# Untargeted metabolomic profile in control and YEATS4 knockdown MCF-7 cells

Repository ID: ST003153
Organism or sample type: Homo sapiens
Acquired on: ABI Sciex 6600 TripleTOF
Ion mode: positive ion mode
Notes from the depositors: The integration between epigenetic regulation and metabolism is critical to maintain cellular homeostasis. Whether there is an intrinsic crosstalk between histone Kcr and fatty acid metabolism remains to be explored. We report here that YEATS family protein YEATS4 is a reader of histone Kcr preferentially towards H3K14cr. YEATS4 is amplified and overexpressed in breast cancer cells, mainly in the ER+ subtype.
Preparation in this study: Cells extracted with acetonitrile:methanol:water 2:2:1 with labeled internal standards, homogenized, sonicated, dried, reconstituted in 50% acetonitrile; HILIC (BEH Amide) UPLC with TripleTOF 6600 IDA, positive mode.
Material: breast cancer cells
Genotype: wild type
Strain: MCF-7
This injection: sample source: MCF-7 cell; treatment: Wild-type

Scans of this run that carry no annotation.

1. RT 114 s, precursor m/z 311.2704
(42.924,33)  (45.022,33)  (48.070,33)  (55.056,67)  (57.072,67)  (67.060,33)  (69.074,33)  (83.089,100)  (238.095,67)  (279.699,67)

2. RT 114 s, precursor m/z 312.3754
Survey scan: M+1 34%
(57.068,4)  (58.068,4)  (60.083,11)  (73.032,4)  (89.066,4)  (97.105,4)  (133.887,4)  (134.834,4)  (150.055,7)  (312.371,100)

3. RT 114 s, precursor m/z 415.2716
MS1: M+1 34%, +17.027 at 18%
(70.065,47)  (86.101,13)  (89.061,13)  (134.083,13)  (141.111,19)  (169.101,100)  (229.160,19)  (247.173,19)  (277.136,13)  (312.371,85)

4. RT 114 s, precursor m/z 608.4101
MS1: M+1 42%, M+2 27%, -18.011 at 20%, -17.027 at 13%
(83.878,25)  (87.052,25)  (89.066,50)  (127.004,25)  (133.095,100)  (177.114,75)  (184.077,75)  (221.145,50)  (591.368,100)  (608.417,50)

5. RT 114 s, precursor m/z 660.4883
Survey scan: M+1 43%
(47.025,8)  (48.043,17)  (67.026,8)  (96.938,8)  (120.930,8)  (133.093,17)  (166.096,8)  (184.077,46)  (218.054,8)  (519.461,100)

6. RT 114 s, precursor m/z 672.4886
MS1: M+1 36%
(56.955,16)  (89.059,16)  (110.863,16)  (146.972,16)  (184.079,82)  (489.396,33)  (519.464,82)  (613.433,33)  (660.452,33)  (672.479,100)

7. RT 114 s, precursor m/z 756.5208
(86.095,2)  (104.108,1)  (125.006,1)  (184.079,100)  (185.086,1)  (226.955,1)  (262.055,6)  (362.277,1)  (615.523,2)  (697.486,3)

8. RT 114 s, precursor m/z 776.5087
(184.081,100)  (185.087,4)  (188.781,4)  (262.060,6)  (468.815,4)  (621.507,4)  (635.547,4)  (678.539,6)  (756.588,99)  (758.612,16)

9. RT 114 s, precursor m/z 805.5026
(77.897,4)  (98.990,4)  (184.081,100)  (185.082,16)  (299.155,8)  (718.769,8)  (746.521,8)  (758.600,21)  (776.624,62)  (787.648,8)

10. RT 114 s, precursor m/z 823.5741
(72.044,8)  (162.853,8)  (184.081,79)  (184.873,8)  (185.082,16)  (204.904,8)  (224.996,8)  (257.791,8)  (289.956,8)  (805.593,100)

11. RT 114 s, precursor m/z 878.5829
(75.093,33)  (141.093,33)  (177.156,67)  (184.081,100)  (446.505,67)  (568.367,67)  (754.564,67)  (780.588,67)  (823.586,100)  (860.664,67)

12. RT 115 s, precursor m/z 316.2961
(43.055,67)  (60.047,100)  (74.062,33)  (81.075,33)  (82.073,33)  (95.089,67)  (100.962,33)  (113.974,33)  (169.145,67)  (256.117,100)

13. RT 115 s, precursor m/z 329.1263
(43.023,3)  (49.017,3)  (53.029,3)  (57.071,3)  (58.067,3)  (60.043,3)  (98.984,100)  (124.042,6)  (213.067,6)  (269.063,6)

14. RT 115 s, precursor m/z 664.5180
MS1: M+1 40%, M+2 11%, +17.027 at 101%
(98.987,2)  (184.079,100)  (496.291,2)  (521.490,2)  (522.486,2)  (523.495,5)  (552.358,3)  (608.406,4)  (664.518,43)

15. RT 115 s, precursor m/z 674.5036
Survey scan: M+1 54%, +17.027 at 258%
(86.101,2)  (101.975,2)  (125.002,5)  (175.863,5)  (184.077,100)  (523.479,5)  (533.484,7)  (608.409,5)  (664.532,19)  (674.510,35)

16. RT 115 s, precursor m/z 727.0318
(146.982,35)  (184.081,44)  (512.788,18)  (521.490,18)  (543.457,44)  (544.479,26)  (667.444,72)  (668.454,100)  (674.503,49)  (700.506,18)

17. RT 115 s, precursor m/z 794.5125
(86.100,9)  (183.095,9)  (184.077,100)  (543.467,9)  (653.582,18)  (667.459,18)  (668.469,18)  (726.524,39)  (727.528,59)  (776.576,14)

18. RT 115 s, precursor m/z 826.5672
(50.981,18)  (79.905,18)  (184.077,100)  (211.171,18)  (236.787,18)  (306.713,36)  (315.890,18)  (653.579,54)  (794.617,72)  (808.619,89)

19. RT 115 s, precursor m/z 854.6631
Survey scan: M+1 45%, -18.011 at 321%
(68.937,8)  (86.097,8)  (100.046,8)  (184.079,100)  (263.810,8)  (282.212,8)  (544.361,15)  (808.599,15)  (826.605,38)  (836.652,15)

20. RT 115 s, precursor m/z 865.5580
(184.079,100)  (186.091,9)  (197.987,9)  (214.855,9)  (248.724,9)  (726.539,19)  (780.580,51)  (847.619,19)  (854.671,37)  (863.007,19)

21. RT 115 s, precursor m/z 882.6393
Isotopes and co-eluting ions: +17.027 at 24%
(184.083,24)  (534.104,9)  (627.568,9)  (677.518,9)  (780.584,9)  (797.535,9)  (864.634,9)  (865.564,9)  (865.688,14)  (882.637,100)

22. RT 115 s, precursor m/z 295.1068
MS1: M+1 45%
(44.043,50)  (57.917,50)  (93.000,100)  (106.968,50)  (112.123,50)  (114.889,50)  (120.084,50)  (120.999,50)  (123.117,50)  (136.069,100)

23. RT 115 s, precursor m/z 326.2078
(43.019,50)  (57.067,50)  (59.050,100)  (69.049,50)  (70.029,50)  (70.887,50)  (73.023,50)  (85.029,50)  (87.045,50)  (136.064,100)

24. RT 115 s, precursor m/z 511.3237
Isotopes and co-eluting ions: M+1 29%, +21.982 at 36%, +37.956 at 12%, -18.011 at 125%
(85.104,15)  (155.014,30)  (167.082,15)  (173.968,15)  (178.141,15)  (229.055,15)  (265.261,15)  (274.019,15)  (283.782,15)  (339.306,100)

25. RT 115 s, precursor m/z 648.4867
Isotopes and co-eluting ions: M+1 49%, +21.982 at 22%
(52.029,4)  (53.072,4)  (59.889,4)  (61.888,4)  (89.059,4)  (104.106,4)  (133.092,4)  (184.081,100)  (339.301,7)  (648.487,32)

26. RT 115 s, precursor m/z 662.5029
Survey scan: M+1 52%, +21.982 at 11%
(43.005,2)  (44.020,2)  (52.074,2)  (59.956,2)  (117.094,3)  (184.081,36)  (519.454,3)  (521.484,100)  (648.454,3)  (662.505,9)

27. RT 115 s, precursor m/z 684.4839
(111.050,21)  (147.071,21)  (184.083,42)  (221.090,21)  (341.027,42)  (355.088,64)  (429.109,63)  (521.497,100)  (543.450,31)  (684.493,31)

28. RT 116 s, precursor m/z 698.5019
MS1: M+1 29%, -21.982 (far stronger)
(86.104,4)  (184.077,25)  (369.141,8)  (408.805,8)  (429.104,8)  (515.429,15)  (639.435,32)  (684.210,8)  (684.464,8)  (698.507,100)

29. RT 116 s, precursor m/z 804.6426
(86.095,9)  (125.003,3)  (125.971,3)  (184.081,100)  (585.202,6)  (639.407,9)  (663.569,6)  (698.514,22)  (745.515,9)  (786.607,9)

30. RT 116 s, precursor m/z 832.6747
(82.106,2)  (184.079,100)  (356.087,4)  (623.519,4)  (691.523,4)  (720.480,4)  (773.567,6)  (786.619,4)  (788.512,4)  (804.595,25)

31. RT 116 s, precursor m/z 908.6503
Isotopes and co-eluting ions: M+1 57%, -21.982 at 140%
(108.027,6)  (184.077,30)  (212.814,6)  (221.952,6)  (245.869,6)  (256.731,6)  (355.075,6)  (389.475,6)  (396.225,6)  (832.629,100)

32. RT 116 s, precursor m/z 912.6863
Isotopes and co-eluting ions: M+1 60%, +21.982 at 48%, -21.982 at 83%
(102.930,20)  (124.896,20)  (184.081,40)  (211.206,20)  (223.262,20)  (297.270,20)  (342.155,20)  (352.302,20)  (887.646,40)  (908.646,100)

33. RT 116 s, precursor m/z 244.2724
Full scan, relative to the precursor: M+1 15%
(43.054,26)  (57.071,26)  (62.065,51)  (64.069,13)  (69.074,13)  (71.088,64)  (83.088,38)  (130.071,100)  (142.043,26)  (244.272,26)

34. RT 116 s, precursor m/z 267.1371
(81.048,86)  (98.990,22)  (122.071,91)  (123.080,58)  (124.090,100)  (139.103,15)  (167.095,22)  (204.118,15)  (209.146,38)  (237.146,38)

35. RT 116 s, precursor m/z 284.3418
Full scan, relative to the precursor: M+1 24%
(43.053,4)  (60.083,16)  (71.087,4)  (130.058,4)  (136.064,6)  (152.062,4)  (194.052,4)  (209.071,4)  (238.102,4)  (284.346,100)

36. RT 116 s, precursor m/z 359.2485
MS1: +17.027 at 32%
(60.084,13)  (80.065,13)  (89.922,13)  (95.055,13)  (116.042,13)  (238.221,38)  (269.114,25)  (284.348,100)  (296.219,25)  (342.240,25)

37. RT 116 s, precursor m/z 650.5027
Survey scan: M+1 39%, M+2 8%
(86.099,2)  (125.002,1)  (184.081,100)  (650.500,27)

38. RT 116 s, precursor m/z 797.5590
(70.877,8)  (86.100,8)  (115.924,8)  (117.104,8)  (184.077,100)  (613.405,15)  (672.475,15)  (737.494,15)  (738.494,15)  (779.564,45)

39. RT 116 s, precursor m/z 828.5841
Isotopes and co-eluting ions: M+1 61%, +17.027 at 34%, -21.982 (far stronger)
(89.062,13)  (147.998,13)  (158.969,13)  (184.076,100)  (727.540,26)  (743.491,26)  (769.523,53)  (784.610,66)  (802.568,79)  (810.622,40)

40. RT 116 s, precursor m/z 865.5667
(123.853,17)  (184.083,67)  (230.760,17)  (262.053,17)  (304.978,17)  (321.188,17)  (726.517,50)  (780.584,100)  (828.639,50)  (848.503,33)

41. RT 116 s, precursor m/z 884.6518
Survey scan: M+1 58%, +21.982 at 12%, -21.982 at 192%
(74.986,3)  (86.869,3)  (184.079,26)  (185.084,6)  (262.057,6)  (299.878,6)  (780.596,6)  (865.565,6)  (865.714,6)  (884.655,100)

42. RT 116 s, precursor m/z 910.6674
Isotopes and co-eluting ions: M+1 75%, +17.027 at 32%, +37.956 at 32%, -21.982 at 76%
(67.041,6)  (77.877,6)  (107.105,6)  (139.822,6)  (184.081,17)  (197.157,6)  (202.243,6)  (227.963,6)  (884.659,40)  (910.672,100)

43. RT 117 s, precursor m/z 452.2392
(72.066,20)  (88.120,20)  (94.097,20)  (104.058,20)  (120.084,100)  (133.153,20)  (136.075,20)  (146.926,20)  (148.130,20)  (279.177,40)

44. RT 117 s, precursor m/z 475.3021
(59.052,50)  (68.038,50)  (75.962,50)  (83.086,50)  (94.014,50)  (111.143,50)  (112.049,50)  (126.859,50)  (193.031,100)  (211.047,100)

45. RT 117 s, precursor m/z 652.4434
(45.032,6)  (89.066,13)  (133.087,19)  (184.079,100)  (185.089,19)  (186.093,19)  (221.140,13)  (307.029,13)  (507.924,13)  (635.419,13)

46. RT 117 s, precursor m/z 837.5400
(71.895,14)  (103.906,14)  (184.079,100)  (185.080,22)  (186.081,14)  (262.064,14)  (527.299,14)  (652.509,36)  (752.554,29)  (782.136,14)

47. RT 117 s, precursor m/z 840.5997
(71.889,13)  (184.081,38)  (346.808,26)  (361.280,26)  (502.311,26)  (699.555,38)  (752.573,26)  (755.580,64)  (822.602,38)  (837.657,100)

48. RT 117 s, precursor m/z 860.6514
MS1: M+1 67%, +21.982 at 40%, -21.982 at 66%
(86.104,21)  (175.912,10)  (179.163,10)  (184.074,100)  (184.199,10)  (195.169,10)  (210.076,10)  (755.572,21)  (822.562,21)  (840.608,52)

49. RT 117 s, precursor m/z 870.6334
(143.093,12)  (145.913,12)  (151.147,12)  (153.973,12)  (183.085,12)  (184.077,47)  (186.198,12)  (785.492,23)  (860.643,100)  (870.620,46)

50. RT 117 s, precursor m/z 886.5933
(42.068,12)  (184.079,100)  (185.078,12)  (196.046,6)  (199.137,12)  (201.120,6)  (203.212,6)  (751.109,12)  (870.633,18)  (883.941,12)

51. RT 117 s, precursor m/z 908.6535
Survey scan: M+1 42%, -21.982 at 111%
(184.079,34)  (187.145,4)  (193.838,4)  (503.477,8)  (705.567,8)  (727.540,8)  (823.602,8)  (844.606,8)  (886.663,33)  (908.659,100)

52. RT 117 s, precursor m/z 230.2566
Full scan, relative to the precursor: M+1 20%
(41.041,50)  (57.078,50)  (58.066,100)  (62.934,50)  (69.073,100)  (95.086,100)  (119.062,50)  (149.111,50)  (185.045,50)  (226.863,50)

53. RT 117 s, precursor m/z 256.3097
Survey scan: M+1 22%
(43.056,3)  (44.050,2)  (45.035,2)  (57.070,5)  (58.067,3)  (60.083,39)  (71.089,5)  (85.104,3)  (150.060,3)  (256.312,100)

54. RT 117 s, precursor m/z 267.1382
(81.045,86)  (82.058,15)  (98.987,22)  (122.074,76)  (123.084,100)  (124.092,37)  (209.150,22)  (237.144,37)  (239.167,22)  (256.308,51)

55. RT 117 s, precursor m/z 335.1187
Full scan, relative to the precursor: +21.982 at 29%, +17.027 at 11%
(81.051,14)  (89.043,14)  (114.042,71)  (122.076,27)  (160.049,96)  (163.057,27)  (176.076,100)  (189.082,27)  (267.155,27)  (329.372,27)

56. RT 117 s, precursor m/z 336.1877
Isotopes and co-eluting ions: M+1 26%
(45.906,4)  (79.053,4)  (88.997,4)  (105.074,65)  (114.054,4)  (144.996,4)  (160.044,12)  (177.079,8)  (232.122,8)  (336.188,100)

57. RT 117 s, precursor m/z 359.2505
(54.034,20)  (58.085,20)  (79.055,40)  (100.068,20)  (238.223,100)  (269.118,60)  (279.196,40)  (296.214,40)  (336.191,40)  (342.214,40)

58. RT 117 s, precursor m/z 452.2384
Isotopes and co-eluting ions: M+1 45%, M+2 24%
(59.053,14)  (86.101,14)  (91.064,14)  (102.853,14)  (103.057,27)  (104.899,14)  (107.026,14)  (120.083,100)  (125.055,14)  (279.179,27)

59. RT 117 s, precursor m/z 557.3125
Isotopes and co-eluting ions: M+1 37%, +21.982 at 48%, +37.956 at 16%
(67.053,40)  (136.128,20)  (139.118,20)  (147.120,20)  (150.950,20)  (151.979,20)  (155.022,20)  (161.138,40)  (385.282,100)  (488.206,40)

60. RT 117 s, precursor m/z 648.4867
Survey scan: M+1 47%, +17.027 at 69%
(84.056,2)  (85.100,2)  (89.062,2)  (98.986,2)  (105.940,2)  (184.079,100)  (385.274,4)  (469.518,4)  (507.455,4)  (631.383,9)
